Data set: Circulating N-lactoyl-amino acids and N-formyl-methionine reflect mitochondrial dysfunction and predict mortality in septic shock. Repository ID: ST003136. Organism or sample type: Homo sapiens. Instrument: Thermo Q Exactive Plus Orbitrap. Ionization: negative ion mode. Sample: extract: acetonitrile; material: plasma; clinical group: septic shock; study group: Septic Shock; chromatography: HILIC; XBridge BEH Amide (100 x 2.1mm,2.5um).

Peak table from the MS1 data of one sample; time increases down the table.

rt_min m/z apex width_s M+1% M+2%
1.47 185.155 6.1e5 5 - -
1.47 267.197 4.1e5 7 - -
1.47 178.100 3.7e5 7 - -
1.47 232.059 3.6e5 5 - -
1.47 247.078 2.9e5 6 - -
1.47 223.210 2.7e5 6 - -
1.47 223.080 2.4e5 7 - -
1.47 262.091 2.2e5 6 - -
1.47 283.101 2.0e5 6 - -
1.47 266.059 1.8e5 5 - -
1.47 443.175 1.6e5 6 - -
1.47 136.017 1.6e5 8 - -
1.47 587.432 1.1e5 6 - -
1.47 136.040 9.6e4 29 - -
1.49 222.090 1.0e6 6 - -
1.49 73.030 9.6e5 9 - -
1.49 121.066 8.4e5 6 - -
1.49 271.228 6.6e5 8 24 -
1.49 892.608 6.4e5 6 65 24
1.49 243.197 2.7e5 6 - -
1.49 852.611 2.7e5 5 - -
1.49 890.592 2.6e5 5 - -
1.49 219.139 2.2e5 5 - -
1.49 344.108 1.7e5 5 - -
1.49 181.124 1.6e5 8 - -
1.49 149.134 1.6e5 6 - -
1.49 291.197 1.6e5 6 - -
1.49 84.009 1.1e5 27 - -
1.51 183.139 1.0e6 7 14 -
1.51 234.096 9.1e5 7 16 -
1.51 593.479 7.6e5 8 40 -
1.51 283.109 7.5e5 8 - -
1.51 181.992 6.2e5 9 - -
1.51 87.045 5.1e5 37 - -
1.51 163.077 5.0e5 14 - -
1.51 423.240 4.9e5 7 31 -
1.51 213.034 4.8e5 6 - -
1.51 838.561 4.3e5 6 46 -
1.51 212.075 3.3e5 112 - -
1.51 445.333 3.3e5 8 - -
1.51 331.192 3.1e5 5 - -
1.51 851.594 3.0e5 7 - -
1.51 577.484 2.9e5 8 - -
1.51 316.096 2.6e5 5 - -
1.51 309.171 2.3e5 6 - -
1.51 473.364 2.2e5 7 - -
1.51 296.071 2.0e5 5 - -
1.51 847.560 1.9e5 6 44 -
1.51 826.597 1.3e5 5 - -
1.51 245.093 1.3e5 5 - -
1.51 571.437 1.3e5 8 - -
1.51 517.390 1.2e5 5 - -
1.51 376.098 1.1e5 5 - -
1.51 173.072 1.0e5 12 - -
1.53 790.538 1.0e6 3 44 -
1.53 239.165 9.6e5 6 - -
1.53 774.544 8.0e5 5 50 -
1.53 157.087 6.7e5 7 - -
1.53 236.106 6.2e5 6 - -
1.53 257.995 6.2e5 6 - -
1.53 750.544 5.8e5 6 49 -
1.53 772.529 5.7e5 5 55 -
1.53 823.561 5.5e5 6 45 -
1.53 302.026 4.6e5 6 - -
1.53 595.495 3.9e5 8 50 -
1.53 788.523 3.8e5 5 - -
1.53 776.559 3.7e5 5 - -
1.53 220.021 3.5e5 7 - -
1.53 825.576 2.4e5 7 - -
1.53 162.020 1.8e5 6 - -
1.53 404.208 1.8e5 7 - -
1.53 609.474 1.7e5 8 53 -
1.53 220.147 1.7e5 5 - -
1.53 219.114 1.4e5 5 - -
1.53 469.212 1.3e5 7 - -
1.53 607.459 1.1e5 6 - -
1.53 309.081 1.1e5 8 - -
1.53 519.406 9.4e4 8 - -
1.53 507.369 9.2e4 8 - -
1.53 167.066 6.3e4 6 - -
1.55 278.086 9.0e5 14 17 -
1.55 279.996 8.0e5 8 - -
1.55 738.509 6.7e5 5 - -
1.55 221.082 6.4e5 10 - -
1.55 814.561 4.4e5 6 54 -
1.55 722.513 4.3e5 5 - -
1.55 162.023 3.4e5 9 - -
1.55 192.981 3.2e5 6 - -
1.55 605.406 3.1e5 5 - -
1.55 338.143 2.7e5 6 - -
1.55 171.012 2.4e5 5 - -
1.55 611.489 2.1e5 7 - -
1.55 284.223 1.9e5 5 - -
1.55 120.996 1.9e5 9 - -
1.55 147.118 1.9e5 6 - -
1.55 304.023 1.6e5 5 - -
1.55 90.845 1.3e5 8 - -
1.55 830.592 1.3e5 5 - -
1.55 613.505 1.1e5 5 - -
1.55 234.059 1.1e5 5 - -
1.55 152.986 9.6e4 7 - -
1.55 152.035 8.7e4 15 - -
1.57 425.255 1.0e6 7 21 -
1.57 799.561 8.6e5 7 48 -
1.57 134.061 7.5e5 7 - -
1.57 589.118 6.6e5 5 - -
1.57 155.108 5.1e5 7 - -
1.57 149.097 4.8e5 6 - -
1.57 195.033 4.8e5 6 - -
1.57 279.615 4.7e5 6 - -
1.57 330.032 4.2e5 7 - -
1.57 300.101 3.9e5 6 - -
1.57 742.540 3.8e5 6 48 -
1.57 310.006 3.7e5 8 - -
1.57 352.057 3.7e5 5 - -
1.57 801.575 3.5e5 8 - -
1.57 73.515 3.2e5 6 - -
1.57 740.523 2.7e5 5 - -
1.57 827.596 2.6e5 8 - -
1.57 324.128 2.1e5 5 - -
1.57 225.125 2.0e5 5 - -
1.57 135.056 1.7e5 13 - -
1.57 408.239 1.3e5 6 - -
1.57 150.056 9.3e4 10 - -
1.59 167.035 8.8e5 6 - -
1.59 256.076 8.8e5 5 - -
1.59 212.050 6.8e5 6 - -
1.59 480.161 5.3e5 6 23 -
1.59 180.103 4.9e5 6 - -
1.59 445.190 4.2e5 10 24 -
1.59 387.185 3.8e5 6 - -
1.59 191.108 3.7e5 13 - -
1.59 714.508 3.7e5 5 - -
1.59 429.301 3.5e5 6 - -
1.59 442.191 2.7e5 5 - -
1.59 221.972 1.9e5 3 - -
1.59 225.096 1.7e5 5 - -
1.59 92.051 1.3e5 7 - -
1.59 247.073 1.2e5 8 - -
1.59 333.207 1.1e5 13 - -
1.59 112.052 8.5e4 27 - -
1.59 82.954 8.0e4 6 - -
1.59 535.401 7.8e4 9 - -
1.61 209.082 8.7e5 6 - -
1.61 148.040 8.7e5 5 - -
1.61 253.145 8.0e5 5 20 -
1.61 215.165 7.4e5 6 - -
1.61 354.138 7.2e5 7 21 -
1.61 121.102 6.4e5 5 - -
1.61 265.089 6.3e5 13 16 -
1.61 199.098 5.6e5 6 - -
1.61 93.035 5.5e5 6 - -
1.61 194.046 5.5e5 5 - -
1.61 368.073 5.1e5 5 - -
1.61 456.090 5.0e5 5 - -
1.61 294.079 4.8e5 9 - -
1.61 456.065 4.7e5 5 - -
1.61 163.040 4.4e5 5 - -
1.61 293.140 3.8e5 6 - -
1.61 115.076 3.7e5 26 - -
1.61 509.288 3.6e5 5 - -
1.61 128.035 3.6e5 6 - -
1.61 155.072 3.2e5 10 - -
1.61 280.622 2.7e5 7 58 -
1.61 248.097 2.6e5 6 - -
1.61 313.238 2.5e5 7 - -
1.61 523.237 2.5e5 5 - -
1.61 315.254 2.4e5 3 - -
1.61 251.129 1.9e5 5 - -
1.61 327.218 1.9e5 3 - -
1.61 264.092 1.8e5 12 - -
1.61 479.338 1.1e5 7 - -
1.61 223.061 1.0e5 12 - -
1.61 280.065 6.7e4 5 - -
1.63 255.088 8.8e5 13 14 -
1.63 98.025 7.4e5 14 - -
1.63 453.177 5.7e5 6 25 -
1.63 183.103 4.9e5 6 - -
1.63 761.581 4.6e5 7 - -
1.63 173.118 4.5e5 7 - -
1.63 759.566 4.2e5 7 44 -
1.63 249.008 3.7e5 12 - -
1.63 250.091 3.6e5 6 - -
1.63 222.090 3.4e5 7 - -
1.63 311.223 3.2e5 8 - -
1.63 885.550 3.1e5 5 53 -
1.63 209.118 3.0e5 7 - -
1.63 201.150 2.6e5 5 - -
1.63 134.895 2.5e5 7 - -
1.63 327.091 2.2e5 6 - -
1.63 123.045 1.8e5 6 - -
1.63 733.550 1.8e5 6 41 -
1.63 221.118 1.6e5 5 - -
1.63 453.213 1.5e5 5 - -
1.63 537.416 1.5e5 5 - -
1.63 290.047 1.3e5 3 - -
1.63 334.016 1.1e5 14 - -
1.63 225.077 1.0e5 12 - -
1.63 497.349 1.0e5 5 - -
1.63 787.597 9.5e4 6 - -
